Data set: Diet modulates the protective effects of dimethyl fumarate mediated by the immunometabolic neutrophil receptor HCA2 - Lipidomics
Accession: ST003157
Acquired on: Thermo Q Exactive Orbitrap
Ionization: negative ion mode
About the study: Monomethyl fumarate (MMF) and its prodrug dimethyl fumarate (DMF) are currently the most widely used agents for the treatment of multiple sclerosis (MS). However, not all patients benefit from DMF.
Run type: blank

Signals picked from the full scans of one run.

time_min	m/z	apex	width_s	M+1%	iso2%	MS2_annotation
3.38	553.324	7.4e5	11	27	-
3.38	621.312	3.8e5	11	24	-
3.38	993.663	2.0e5	6	-	-
3.38	543.295	1.4e5	8	-	-
3.38	971.681	1.2e5	6	-	-
3.38	727.442	1.2e5	8	-	-
3.38	569.289	1.1e5	6	-	-
3.38	557.335	9.2e4	8	-	-
3.38	1061.650	8.7e4	6	-	-
3.38	789.224	8.5e4	6	-	-
3.41	689.299	2.3e5	9	-	-
3.41	757.286	1.9e5	9	36	-
3.41	570.314	1.4e5	9	-	-
3.43	321.210	1.8e5	7	15	-
3.43	680.414	1.4e5	13	28	-
3.43	825.275	1.1e5	7	-	-
3.43	893.261	9.3e4	10	-	-
3.50	653.406	9.6e4	10	48	-
3.52	655.422	5.1e5	10	42	10
3.78	489.279	1.4e5	9	32	7
4.22	825.110	1.2e5	9	42	27
4.24	398.234	3.2e5	8	27	4
4.24	441.204	2.7e5	9	27	5
4.30	396.219	4.4e5	9	26	-
4.35	466.333	8.2e4	8	34	-
4.41	981.134	9.5e4	8	56	38
4.60	423.328	1.1e5	8	34	-
4.67	929.582	8.3e4	10	68	-
4.69	655.423	6.9e5	7	47	11	C39H59O8-
4.69	994.593	1.4e5	7	59	22
4.69	967.574	1.3e5	7	65	46
4.93	958.572	9.1e4	9	63	21
5.02	987.623	1.8e5	9	62	23
5.04	465.305	2.2e5	8	31	5
5.19	690.774	7.2e5	8	29	103
5.19	694.768	5.2e5	8	28	35
5.19	688.777	2.6e5	8	27	-
5.22	913.585	3.7e5	10	60	-
5.24	915.600	1.6e6	8	61	21
5.24	961.606	4.6e5	7	62	21
5.24	951.577	3.6e5	7	56	43
5.24	978.596	2.1e5	8	57	17
5.40	1269.769	1.1e5	8	79	36
5.42	422.307	9.1e4	8	31	-
5.66	1250.739	1.0e5	10	90	36
5.86	409.312	7.4e5	9	32	5
6.10	655.423	5.7e5	9	42	11
6.10	1253.774	1.6e5	9	85	38
6.10	1270.764	1.3e5	10	84	47
6.10	1205.753	1.3e5	10	80	37
6.10	1243.744	1.3e5	9	63	51
6.44	1234.742	1.7e5	8	84	35
6.44	1119.716	1.6e5	8	79	29
7.06	915.600	1.0e6	10	63	22
7.06	1191.770	7.0e5	10	67	31
7.06	1189.756	5.1e5	10	75	-
7.06	1254.767	4.7e5	10	90	38
7.06	969.611	4.5e5	10	71	25
7.06	1227.748	3.2e5	10	67	52
7.06	1237.777	1.2e5	8	75	39
7.06	937.582	9.8e4	8	48	-
7.17	918.550	1.6e5	10	40	14
7.48	970.578	1.4e5	9	69	49
7.48	980.607	1.3e5	9	64	22
7.48	1352.944	1.2e5	7	89	47
7.48	598.237	9.2e4	11	-	-
7.48	608.266	8.5e4	9	31	-
7.48	1342.915	8.1e4	8	77	62
7.50	1218.747	1.8e5	10	82	36
8.31	1173.760	1.9e6	11	83	-
8.31	1265.670	1.6e5	9	-	-
8.31	1275.701	1.2e5	12	-	-
8.34	1175.775	8.7e6	11	76	34	C73H107O12-
8.34	1238.770	1.4e6	12	83	36
8.34	1221.780	1.1e6	11	71	33	C74H109O14-
8.34	1211.752	6.8e5	11	80	63
8.34	588.898	3.6e5	126	11	-
8.34	1243.762	3.5e5	9	56	29
8.34	724.873	1.9e5	36	-	-
8.34	602.913	1.7e5	22	-	-
8.34	534.926	1.4e5	45	-	-
8.34	670.900	1.3e5	16	-	-
8.34	646.856	1.0e5	16	-	-
8.34	806.875	8.7e4	13	-	-
8.34	1335.758	8.2e4	9	121	-
8.37	520.911	3.2e5	126	12	-
8.37	656.886	2.2e5	124	13	-
8.37	578.868	1.3e5	15	-	-
8.37	792.861	1.2e5	30	-	-
8.39	452.923	1.1e5	55	-	-
8.42	1182.514	1.5e5	8	49	-
8.42	1386.475	9.2e4	10	-	-
8.44	828.563	8.6e6	9	47	14
8.44	896.550	1.5e6	9	51	16
8.44	964.538	1.0e6	9	47	19
8.44	1032.525	8.4e5	9	61	15
8.44	1100.512	7.1e5	11	50	19
8.44	827.556	5.5e5	9	-	-
8.44	1168.499	5.2e5	9	61	21
8.44	1236.485	4.5e5	9	53	18
